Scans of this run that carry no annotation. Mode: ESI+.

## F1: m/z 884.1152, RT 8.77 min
```text
551.707 : 5%
802.891 : 6%
822.235 : 41%
822.570 : 100%
822.905 : 85%
823.239 : 48%
823.574 : 15%
823.904 : 8%
837.248 : 6%
840.083 : 7%
840.328 : 11%
840.585 : 16%
840.834 : 10%
842.253 : 7%
845.321 : 5%
845.821 : 5%
866.099 : 8%
869.097 : 8%
869.354 : 20%
869.603 : 19%
869.853 : 14%
870.106 : 5%
880.609 : 12%
880.854 : 5%
881.597 : 8%
881.847 : 6%
882.354 : 6%
884.113 : 32%
```

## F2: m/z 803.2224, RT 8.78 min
```text
215.125 : 2%
237.056 : 2%
371.231 : 2%
380.233 : 2%
438.281 : 2%
438.782 : 2%
447.285 : 2%
496.322 : 2%
505.336 : 2%
621.422 : 2%
679.458 : 2%
729.008 : 2%
757.516 : 3%
758.251 : 2%
762.250 : 1%
773.522 : 2%
778.220 : 2%
783.030 : 2%
783.285 : 4%
783.520 : 4%
783.783 : 1%
784.028 : 2%
799.520 : 2%
799.760 : 2%
799.945 : 2%
800.343 : 2%
801.563 : 3%
803.222 : 100%
```

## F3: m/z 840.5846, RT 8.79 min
```text
435.276 : 6%
438.283 : 8%
467.299 : 6%
473.979 : 6%
493.322 : 5%
525.347 : 6%
525.852 : 6%
583.393 : 5%
794.535 : 10%
794.786 : 10%
797.782 : 8%
809.050 : 6%
819.807 : 7%
820.057 : 11%
820.542 : 7%
821.557 : 6%
822.235 : 68%
822.571 : 74%
822.904 : 55%
823.240 : 20%
823.563 : 10%
836.907 : 62%
837.245 : 100%
837.580 : 77%
837.914 : 30%
838.246 : 15%
838.581 : 9%
840.580 : 69%
```

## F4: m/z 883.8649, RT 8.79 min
```text
802.892 : 5%
803.222 : 7%
803.552 : 6%
822.237 : 70%
822.568 : 100%
822.903 : 79%
823.238 : 41%
823.571 : 14%
823.911 : 7%
840.083 : 11%
840.332 : 19%
840.580 : 11%
840.834 : 11%
841.088 : 7%
842.246 : 7%
869.101 : 8%
869.350 : 24%
869.602 : 16%
869.863 : 9%
880.358 : 8%
880.610 : 12%
880.857 : 10%
881.109 : 5%
881.594 : 5%
881.842 : 10%
882.089 : 7%
882.347 : 6%
883.862 : 41%
```

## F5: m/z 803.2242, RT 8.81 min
```text
117.057 : 2%
157.076 : 2%
175.108 : 3%
244.149 : 2%
268.980 : 2%
273.168 : 2%
380.246 : 2%
447.289 : 2%
467.305 : 3%
467.808 : 3%
496.329 : 2%
505.326 : 3%
583.389 : 2%
740.008 : 2%
757.513 : 3%
757.781 : 2%
758.024 : 2%
783.061 : 2%
783.272 : 4%
783.526 : 3%
783.777 : 2%
784.034 : 2%
787.533 : 3%
795.553 : 2%
799.522 : 2%
799.753 : 2%
799.952 : 2%
803.222 : 100%
```

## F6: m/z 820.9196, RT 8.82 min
```text
115.039 : 37%
117.057 : 39%
157.073 : 37%
157.091 : 29%
158.125 : 100%
175.107 : 33%
380.236 : 71%
389.239 : 55%
409.259 : 64%
409.765 : 38%
438.281 : 36%
467.305 : 46%
496.325 : 40%
496.824 : 46%
525.346 : 36%
525.849 : 40%
554.373 : 28%
612.409 : 41%
685.439 : 51%
686.440 : 36%
728.994 : 39%
783.273 : 37%
786.546 : 29%
802.889 : 73%
803.217 : 96%
803.552 : 75%
817.908 : 35%
818.568 : 29%
```

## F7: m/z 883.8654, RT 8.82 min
```text
803.216 : 4%
822.236 : 57%
822.571 : 100%
822.905 : 72%
823.242 : 30%
823.568 : 19%
823.906 : 8%
840.077 : 8%
840.335 : 8%
840.585 : 14%
840.817 : 5%
841.579 : 7%
845.320 : 5%
855.096 : 5%
866.109 : 5%
869.101 : 7%
869.361 : 10%
869.607 : 12%
869.852 : 13%
870.348 : 4%
880.360 : 7%
880.605 : 15%
881.115 : 4%
881.601 : 4%
881.845 : 7%
882.100 : 7%
882.340 : 5%
883.863 : 33%
```

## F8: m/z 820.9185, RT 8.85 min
```text
117.058 : 44%
158.126 : 61%
175.105 : 47%
186.098 : 57%
389.248 : 46%
409.259 : 58%
438.284 : 52%
438.779 : 45%
467.309 : 55%
467.803 : 49%
496.327 : 100%
505.334 : 67%
525.350 : 70%
554.368 : 65%
563.371 : 45%
583.391 : 66%
583.892 : 41%
621.422 : 40%
679.467 : 43%
685.435 : 83%
783.278 : 46%
783.528 : 61%
783.782 : 45%
795.546 : 45%
802.893 : 98%
803.219 : 77%
803.548 : 41%
817.562 : 57%
```

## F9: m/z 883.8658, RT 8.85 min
```text
803.561 : 6%
822.236 : 58%
822.570 : 100%
822.905 : 88%
823.239 : 43%
823.571 : 25%
823.905 : 5%
840.080 : 5%
840.333 : 14%
840.582 : 12%
840.834 : 7%
841.089 : 6%
841.579 : 6%
845.820 : 5%
866.366 : 5%
869.105 : 13%
869.358 : 17%
869.605 : 16%
869.848 : 14%
870.115 : 9%
880.360 : 6%
880.607 : 12%
880.856 : 11%
881.611 : 5%
881.846 : 8%
882.093 : 6%
882.351 : 5%
883.866 : 38%
```

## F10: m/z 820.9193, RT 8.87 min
```text
117.057 : 35%
158.126 : 100%
186.098 : 32%
351.211 : 27%
351.716 : 27%
380.237 : 33%
409.261 : 37%
438.278 : 51%
447.292 : 31%
467.305 : 64%
467.802 : 26%
496.328 : 36%
525.345 : 57%
554.369 : 29%
583.386 : 68%
612.411 : 38%
641.438 : 33%
685.443 : 38%
686.439 : 34%
737.509 : 45%
758.519 : 26%
783.035 : 27%
783.280 : 27%
802.880 : 34%
803.219 : 54%
803.567 : 38%
817.234 : 33%
817.556 : 54%
```

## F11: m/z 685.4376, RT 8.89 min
```text
239.077 : 1%
355.061 : 1%
359.017 : 1%
429.083 : 1%
685.437 : 100%
```

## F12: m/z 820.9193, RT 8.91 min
```text
157.077 : 41%
158.126 : 100%
233.153 : 35%
380.233 : 62%
389.239 : 35%
409.256 : 78%
438.281 : 53%
447.289 : 30%
467.306 : 80%
505.340 : 38%
525.346 : 71%
554.367 : 65%
612.410 : 33%
612.908 : 35%
641.438 : 44%
641.934 : 32%
679.457 : 39%
685.434 : 91%
737.491 : 31%
783.272 : 34%
795.547 : 57%
802.883 : 36%
803.218 : 38%
805.166 : 31%
817.554 : 41%
```

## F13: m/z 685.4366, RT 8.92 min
```text
519.258 : 1%
685.436 : 100%
```

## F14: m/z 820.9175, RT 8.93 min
```text
117.058 : 37%
157.092 : 44%
158.126 : 100%
186.101 : 32%
273.172 : 45%
351.211 : 40%
389.240 : 40%
409.261 : 60%
409.753 : 32%
438.281 : 69%
438.777 : 50%
447.288 : 63%
467.304 : 73%
496.324 : 77%
525.345 : 46%
525.850 : 37%
612.404 : 35%
621.419 : 30%
685.439 : 71%
737.505 : 35%
776.775 : 31%
783.276 : 40%
795.544 : 37%
803.559 : 30%
817.555 : 57%
```

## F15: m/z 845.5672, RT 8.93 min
```text
685.435 : 14%
809.043 : 2%
822.236 : 52%
822.569 : 64%
822.905 : 41%
823.239 : 24%
823.570 : 11%
823.907 : 6%
841.235 : 3%
841.580 : 30%
841.918 : 100%
842.248 : 98%
842.588 : 48%
842.918 : 17%
843.253 : 6%
843.543 : 2%
843.587 : 3%
845.571 : 7%
```

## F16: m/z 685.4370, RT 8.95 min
```text
519.262 : 1%
685.436 : 100%
```

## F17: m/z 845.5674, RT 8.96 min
```text
685.439 : 11%
686.440 : 5%
808.540 : 2%
808.799 : 4%
822.232 : 48%
822.569 : 71%
822.902 : 42%
823.239 : 23%
823.575 : 10%
823.915 : 4%
824.246 : 2%
841.585 : 27%
841.916 : 100%
842.147 : 3%
842.249 : 87%
842.586 : 45%
842.919 : 23%
843.260 : 11%
843.546 : 2%
843.585 : 4%
```

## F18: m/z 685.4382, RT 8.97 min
```text
519.258 : 1%
685.437 : 100%
```

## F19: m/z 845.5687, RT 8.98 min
```text
685.443 : 12%
686.447 : 4%
687.445 : 2%
798.537 : 2%
803.565 : 2%
808.794 : 4%
809.042 : 2%
821.565 : 2%
821.907 : 2%
822.238 : 47%
822.573 : 67%
822.906 : 44%
823.239 : 25%
823.572 : 7%
823.904 : 4%
841.584 : 41%
841.827 : 3%
841.917 : 98%
842.253 : 100%
842.589 : 44%
842.924 : 19%
843.048 : 2%
843.260 : 6%
843.580 : 4%
844.054 : 2%
845.571 : 8%
```

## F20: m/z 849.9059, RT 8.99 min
```text
186.968 : 6%
371.089 : 6%
513.007 : 5%
554.374 : 5%
583.402 : 6%
590.059 : 6%
685.440 : 69%
686.441 : 22%
687.446 : 11%
808.549 : 15%
808.792 : 11%
809.061 : 13%
809.291 : 15%
809.543 : 6%
821.891 : 7%
822.236 : 96%
822.575 : 100%
822.905 : 83%
823.239 : 63%
823.572 : 46%
823.900 : 16%
834.557 : 6%
846.078 : 8%
846.326 : 6%
846.578 : 17%
846.790 : 8%
847.050 : 5%
847.293 : 6%
```

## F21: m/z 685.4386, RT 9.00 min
```text
519.261 : 1%
685.438 : 100%
```

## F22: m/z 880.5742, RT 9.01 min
```text
821.582 : 3%
822.236 : 90%
822.570 : 100%
822.904 : 81%
823.240 : 42%
823.573 : 17%
823.906 : 6%
829.896 : 3%
834.568 : 5%
835.059 : 3%
840.085 : 6%
840.333 : 9%
840.588 : 12%
840.836 : 7%
841.085 : 6%
841.595 : 3%
841.916 : 6%
845.070 : 3%
845.322 : 4%
856.592 : 5%
856.931 : 6%
859.830 : 3%
860.598 : 3%
865.592 : 5%
865.854 : 4%
869.347 : 5%
869.610 : 4%
877.097 : 4%
```

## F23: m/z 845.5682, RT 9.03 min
```text
186.972 : 2%
685.437 : 10%
686.440 : 6%
808.538 : 3%
808.800 : 3%
809.042 : 3%
822.234 : 53%
822.568 : 62%
822.906 : 41%
823.237 : 23%
823.575 : 9%
823.897 : 3%
841.326 : 2%
841.581 : 29%
841.918 : 93%
842.251 : 100%
842.586 : 48%
842.922 : 19%
843.252 : 9%
843.584 : 5%
845.566 : 8%
```

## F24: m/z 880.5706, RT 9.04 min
```text
454.957 : 3%
493.330 : 3%
822.235 : 70%
822.570 : 100%
822.904 : 68%
823.236 : 36%
823.570 : 9%
823.904 : 5%
834.314 : 4%
834.568 : 4%
834.805 : 4%
840.081 : 6%
840.334 : 8%
840.578 : 9%
840.834 : 5%
841.082 : 3%
841.583 : 3%
841.908 : 4%
845.576 : 3%
856.257 : 5%
856.594 : 7%
856.926 : 4%
860.937 : 4%
861.264 : 4%
865.601 : 3%
869.354 : 5%
869.850 : 3%
876.857 : 3%
```

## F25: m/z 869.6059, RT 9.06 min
```text
512.680 : 7%
554.368 : 6%
787.029 : 6%
809.046 : 6%
820.052 : 6%
822.234 : 43%
822.569 : 52%
822.903 : 37%
823.236 : 21%
823.571 : 10%
834.565 : 6%
841.245 : 7%
841.585 : 24%
841.918 : 22%
842.255 : 20%
842.585 : 15%
842.925 : 11%
854.597 : 11%
854.843 : 16%
855.092 : 14%
855.346 : 23%
855.606 : 7%
865.847 : 15%
866.094 : 17%
866.265 : 7%
866.356 : 14%
866.603 : 15%
869.606 : 100%
```

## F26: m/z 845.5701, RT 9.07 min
```text
685.435 : 12%
686.439 : 5%
798.548 : 2%
808.542 : 2%
822.235 : 51%
822.572 : 49%
822.905 : 46%
823.240 : 21%
823.574 : 9%
823.906 : 3%
841.585 : 31%
841.919 : 95%
842.057 : 2%
842.253 : 100%
842.587 : 49%
842.924 : 20%
843.020 : 2%
843.257 : 5%
843.592 : 4%
845.574 : 9%
```

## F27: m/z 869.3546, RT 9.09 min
```text
454.959 : 7%
808.551 : 7%
809.046 : 8%
822.235 : 51%
822.569 : 60%
822.904 : 47%
823.238 : 15%
823.565 : 8%
841.258 : 11%
841.581 : 21%
841.918 : 24%
842.253 : 29%
842.584 : 12%
843.254 : 7%
854.594 : 7%
854.839 : 28%
855.095 : 37%
855.344 : 16%
855.591 : 13%
865.596 : 19%
865.848 : 18%
865.918 : 10%
866.108 : 19%
866.346 : 16%
866.604 : 15%
866.848 : 7%
867.581 : 8%
869.357 : 100%
```

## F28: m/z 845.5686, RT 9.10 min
```text
268.984 : 2%
685.439 : 12%
686.451 : 2%
808.789 : 3%
809.054 : 3%
809.302 : 2%
822.235 : 52%
822.572 : 60%
822.775 : 2%
822.903 : 47%
823.238 : 26%
823.578 : 9%
823.913 : 3%
841.583 : 36%
841.836 : 2%
841.917 : 98%
842.253 : 100%
842.586 : 46%
842.922 : 19%
843.258 : 5%
843.576 : 3%
845.568 : 10%
```

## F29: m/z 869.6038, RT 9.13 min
```text
583.385 : 7%
809.044 : 7%
822.234 : 46%
822.572 : 81%
822.903 : 52%
823.057 : 8%
823.242 : 25%
823.567 : 9%
840.901 : 7%
841.250 : 6%
841.583 : 33%
841.915 : 31%
842.256 : 22%
842.587 : 15%
842.920 : 8%
845.821 : 6%
854.593 : 11%
854.841 : 12%
855.097 : 29%
855.348 : 15%
855.598 : 15%
865.586 : 7%
865.850 : 18%
866.101 : 18%
866.264 : 6%
866.352 : 24%
866.599 : 14%
869.609 : 100%
```

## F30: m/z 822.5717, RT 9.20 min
```text
117.058 : 1%
342.205 : 1%
380.236 : 1%
389.240 : 1%
409.256 : 1%
438.284 : 1%
447.281 : 1%
519.265 : 2%
525.337 : 1%
554.367 : 1%
583.382 : 1%
685.430 : 2%
758.533 : 1%
776.031 : 1%
783.027 : 2%
783.255 : 1%
783.528 : 2%
783.774 : 1%
787.052 : 1%
787.542 : 1%
808.550 : 1%
809.054 : 1%
819.555 : 2%
819.808 : 2%
820.058 : 3%
820.299 : 2%
820.801 : 1%
822.570 : 100%
```

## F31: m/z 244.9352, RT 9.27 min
```text
80.907 : 20%
82.904 : 4%
83.020 : 6%
104.955 : 6%
107.025 : 11%
124.054 : 100%
125.058 : 7%
148.057 : 27%
149.061 : 2%
165.087 : 6%
184.865 : 7%
```

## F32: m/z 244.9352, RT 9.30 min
```text
80.908 : 7%
83.021 : 5%
104.957 : 5%
107.024 : 11%
124.054 : 100%
125.057 : 5%
148.058 : 24%
165.087 : 7%
184.865 : 3%
189.089 : 3%
```

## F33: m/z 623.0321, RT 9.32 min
```text
64.934 : 5%
104.956 : 13%
172.953 : 12%
186.971 : 26%
214.946 : 18%
226.858 : 6%
228.963 : 100%
229.965 : 5%
230.933 : 3%
240.945 : 11%
244.934 : 7%
254.965 : 22%
266.875 : 5%
268.982 : 16%
331.942 : 5%
351.948 : 3%
378.964 : 3%
392.979 : 5%
393.964 : 9%
413.971 : 6%
415.970 : 6%
455.982 : 9%
457.978 : 4%
475.987 : 8%
477.984 : 15%
540.002 : 35%
558.016 : 12%
623.033 : 32%
```

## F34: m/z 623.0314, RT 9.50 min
```text
125.958 : 4%
238.919 : 4%
269.920 : 6%
287.932 : 6%
289.927 : 4%
290.915 : 4%
291.924 : 5%
311.933 : 4%
331.941 : 16%
333.937 : 4%
351.950 : 10%
353.945 : 5%
373.955 : 4%
393.963 : 24%
395.958 : 5%
413.970 : 13%
415.966 : 14%
455.981 : 19%
457.977 : 5%
475.989 : 24%
477.986 : 43%
478.981 : 4%
540.003 : 100%
541.007 : 10%
558.016 : 34%
559.017 : 4%
623.032 : 76%
```

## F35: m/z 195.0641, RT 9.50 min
```text
70.899 : 3%
70.915 : 21%
72.895 : 31%
88.929 : 2%
90.909 : 8%
110.035 : 6%
111.949 : 12%
114.914 : 12%
116.938 : 8%
123.009 : 3%
126.936 : 2%
129.962 : 3%
130.931 : 5%
131.930 : 8%
132.926 : 100%
138.036 : 31%
142.924 : 18%
148.943 : 4%
149.943 : 5%
150.940 : 83%
152.942 : 3%
154.044 : 2%
155.946 : 12%
168.953 : 10%
173.959 : 7%
195.064 : 8%
```

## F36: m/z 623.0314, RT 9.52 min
```text
269.921 : 4%
287.932 : 6%
289.929 : 7%
290.911 : 4%
291.923 : 4%
329.945 : 4%
331.941 : 10%
333.936 : 5%
351.950 : 10%
352.934 : 4%
353.942 : 5%
373.955 : 4%
393.963 : 22%
395.958 : 5%
413.969 : 14%
415.965 : 15%
455.982 : 21%
457.981 : 6%
475.988 : 19%
477.985 : 40%
478.973 : 5%
540.004 : 100%
541.006 : 10%
558.014 : 34%
559.016 : 4%
623.031 : 79%
```

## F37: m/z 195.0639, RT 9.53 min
```text
70.915 : 20%
72.895 : 31%
88.930 : 4%
90.909 : 8%
100.906 : 3%
108.923 : 2%
110.036 : 7%
111.950 : 11%
114.914 : 15%
116.938 : 5%
123.010 : 3%
129.963 : 4%
130.930 : 6%
131.930 : 4%
132.927 : 100%
138.035 : 23%
142.924 : 26%
148.943 : 9%
150.940 : 91%
152.940 : 2%
155.947 : 11%
168.953 : 12%
173.958 : 11%
195.064 : 7%
```

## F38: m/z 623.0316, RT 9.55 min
```text
269.919 : 4%
287.932 : 5%
289.928 : 8%
290.915 : 4%
291.924 : 5%
329.945 : 4%
331.943 : 10%
333.936 : 4%
349.955 : 4%
351.949 : 8%
353.945 : 5%
373.955 : 4%
391.967 : 4%
393.962 : 25%
395.958 : 5%
411.972 : 4%
413.969 : 15%
415.964 : 15%
455.981 : 21%
457.977 : 6%
475.988 : 22%
477.984 : 39%
540.003 : 100%
541.004 : 8%
558.015 : 31%
623.032 : 83%
```

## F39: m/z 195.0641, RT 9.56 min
```text
70.899 : 3%
70.915 : 19%
72.895 : 38%
88.930 : 4%
90.909 : 13%
100.907 : 2%
110.037 : 6%
111.949 : 12%
114.913 : 13%
116.938 : 4%
123.010 : 4%
129.963 : 5%
130.931 : 7%
132.927 : 100%
133.927 : 2%
138.035 : 25%
140.928 : 2%
142.924 : 24%
148.943 : 8%
150.940 : 93%
152.942 : 2%
155.946 : 11%
168.953 : 12%
173.959 : 10%
195.063 : 6%
```

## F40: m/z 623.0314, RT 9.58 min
```text
125.958 : 4%
269.921 : 5%
274.916 : 4%
287.932 : 4%
289.928 : 9%
291.924 : 5%
329.945 : 4%
331.941 : 14%
333.939 : 4%
351.950 : 10%
353.946 : 5%
373.953 : 4%
393.962 : 23%
395.958 : 4%
413.970 : 17%
415.965 : 13%
455.982 : 22%
457.979 : 6%
475.989 : 23%
477.984 : 36%
540.003 : 100%
541.008 : 9%
558.015 : 34%
559.015 : 4%
623.032 : 81%
```

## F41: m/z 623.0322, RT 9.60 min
```text
269.920 : 5%
287.931 : 5%
289.927 : 7%
290.913 : 5%
291.924 : 5%
329.948 : 4%
331.941 : 13%
333.938 : 4%
349.953 : 4%
351.950 : 9%
353.947 : 4%
373.955 : 5%
393.962 : 24%
395.958 : 4%
413.971 : 14%
415.965 : 14%
455.981 : 20%
457.978 : 5%
475.988 : 22%
477.985 : 39%
540.004 : 100%
541.008 : 8%
558.015 : 34%
623.031 : 81%
```

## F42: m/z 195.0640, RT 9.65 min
```text
70.915 : 22%
72.895 : 36%
83.020 : 2%
88.929 : 3%
90.909 : 12%
100.907 : 3%
110.036 : 9%
111.950 : 9%
114.913 : 10%
123.009 : 6%
129.963 : 4%
130.931 : 8%
132.927 : 100%
138.035 : 37%
140.928 : 2%
142.924 : 25%
148.945 : 7%
150.940 : 93%
155.945 : 12%
168.953 : 10%
173.958 : 8%
195.064 : 8%
```

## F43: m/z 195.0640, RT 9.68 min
```text
70.915 : 22%
72.895 : 37%
83.020 : 3%
88.929 : 3%
90.909 : 12%
98.024 : 2%
100.906 : 3%
109.005 : 2%
110.036 : 13%
111.950 : 11%
114.913 : 15%
116.938 : 2%
123.010 : 8%
124.079 : 2%
129.962 : 2%
130.931 : 8%
132.927 : 100%
133.929 : 2%
138.035 : 48%
139.039 : 3%
140.929 : 3%
142.924 : 27%
148.944 : 7%
150.940 : 93%
155.946 : 14%
168.953 : 11%
173.959 : 9%
195.064 : 12%
```

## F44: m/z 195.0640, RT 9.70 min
```text
70.899 : 3%
70.915 : 20%
72.895 : 35%
83.020 : 4%
88.929 : 4%
90.909 : 14%
98.938 : 2%
100.907 : 4%
109.004 : 3%
110.036 : 16%
111.949 : 11%
114.913 : 14%
116.938 : 2%
123.011 : 9%
129.963 : 4%
130.931 : 8%
132.926 : 100%
133.928 : 2%
138.035 : 62%
139.036 : 2%
142.924 : 26%
148.944 : 7%
150.940 : 94%
154.044 : 3%
155.945 : 12%
168.953 : 11%
173.958 : 9%
195.064 : 14%
```

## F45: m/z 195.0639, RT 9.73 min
```text
70.915 : 23%
72.895 : 42%
83.020 : 6%
88.928 : 5%
90.909 : 12%
98.022 : 3%
98.938 : 2%
100.907 : 3%
108.923 : 2%
109.005 : 3%
110.036 : 18%
111.950 : 10%
114.913 : 12%
123.009 : 12%
129.963 : 4%
130.931 : 6%
132.927 : 100%
138.035 : 70%
139.039 : 3%
142.923 : 24%
148.944 : 7%
150.940 : 83%
153.110 : 2%
154.045 : 3%
155.946 : 10%
168.953 : 13%
173.958 : 8%
195.064 : 17%
```

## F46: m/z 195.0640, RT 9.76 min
```text
69.002 : 3%
70.023 : 3%
70.915 : 20%
72.895 : 43%
83.021 : 7%
88.929 : 5%
90.909 : 13%
98.938 : 2%
100.907 : 3%
109.004 : 4%
110.036 : 29%
111.949 : 11%
114.913 : 14%
123.010 : 16%
129.964 : 3%
130.931 : 7%
132.927 : 100%
138.035 : 99%
139.038 : 3%
142.923 : 30%
148.943 : 7%
150.940 : 92%
151.942 : 3%
154.044 : 4%
155.945 : 10%
168.953 : 11%
173.958 : 10%
195.063 : 24%
```

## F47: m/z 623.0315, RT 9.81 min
```text
125.959 : 4%
269.920 : 5%
287.932 : 6%
289.929 : 8%
290.913 : 6%
291.924 : 4%
309.939 : 4%
311.935 : 4%
329.946 : 4%
331.941 : 15%
333.937 : 5%
351.949 : 11%
353.946 : 5%
373.954 : 5%
391.968 : 4%
393.962 : 26%
395.958 : 5%
413.970 : 15%
415.964 : 14%
455.981 : 23%
457.978 : 6%
475.989 : 25%
477.984 : 39%
478.980 : 4%
540.003 : 100%
541.007 : 9%
558.015 : 34%
623.031 : 85%
```

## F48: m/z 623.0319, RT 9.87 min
```text
125.959 : 4%
269.921 : 5%
274.916 : 4%
287.933 : 6%
289.928 : 8%
290.912 : 5%
291.923 : 5%
309.938 : 4%
311.934 : 4%
329.945 : 4%
331.941 : 13%
333.938 : 4%
351.949 : 10%
353.945 : 5%
373.954 : 4%
393.961 : 23%
395.957 : 4%
413.970 : 15%
415.965 : 16%
455.980 : 21%
457.978 : 7%
475.989 : 27%
477.984 : 40%
478.981 : 5%
540.004 : 100%
541.005 : 10%
558.015 : 35%
623.032 : 83%
```

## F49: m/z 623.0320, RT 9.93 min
```text
125.959 : 4%
269.920 : 4%
287.933 : 5%
289.928 : 8%
290.913 : 5%
291.923 : 5%
329.945 : 4%
331.941 : 13%
333.936 : 4%
351.950 : 9%
353.944 : 6%
373.955 : 5%
391.968 : 4%
393.962 : 23%
395.958 : 5%
413.969 : 16%
415.965 : 16%
455.982 : 22%
457.978 : 6%
475.988 : 24%
477.984 : 39%
478.982 : 4%
540.004 : 100%
541.007 : 9%
558.014 : 32%
559.017 : 4%
623.031 : 89%
```

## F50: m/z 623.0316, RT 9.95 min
```text
269.920 : 5%
287.932 : 4%
289.929 : 7%
290.913 : 4%
329.945 : 4%
331.942 : 12%
333.938 : 5%
351.949 : 9%
353.944 : 5%
373.954 : 4%
393.962 : 22%
395.959 : 4%
413.969 : 14%
415.964 : 14%
455.982 : 19%
457.979 : 7%
475.989 : 24%
477.984 : 39%
540.003 : 100%
541.006 : 11%
558.014 : 33%
623.031 : 90%
```

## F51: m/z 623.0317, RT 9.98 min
```text
125.959 : 5%
269.919 : 5%
274.917 : 4%
287.932 : 6%
289.929 : 9%
290.913 : 5%
291.924 : 5%
311.934 : 5%
329.947 : 4%
331.941 : 15%
333.937 : 5%
351.949 : 10%
352.932 : 5%
353.943 : 4%
373.954 : 5%
391.964 : 4%
393.963 : 26%
395.958 : 3%
413.970 : 15%
415.965 : 16%
455.982 : 23%
457.977 : 7%
475.989 : 25%
477.984 : 39%
540.004 : 100%
541.007 : 10%
558.014 : 34%
623.032 : 80%
```

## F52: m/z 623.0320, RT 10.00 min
```text
125.959 : 4%
269.921 : 5%
274.916 : 4%
287.932 : 5%
289.928 : 9%
290.912 : 5%
291.924 : 4%
309.938 : 4%
311.934 : 4%
329.948 : 5%
331.942 : 14%
333.937 : 4%
351.949 : 11%
353.944 : 5%
373.955 : 5%
393.963 : 27%
395.959 : 5%
413.969 : 16%
415.965 : 14%
455.982 : 21%
457.977 : 7%
475.989 : 26%
477.985 : 41%
478.982 : 4%
540.004 : 100%
541.007 : 9%
558.014 : 34%
623.032 : 81%
```

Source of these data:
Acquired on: impact HD
Run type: blank
Project: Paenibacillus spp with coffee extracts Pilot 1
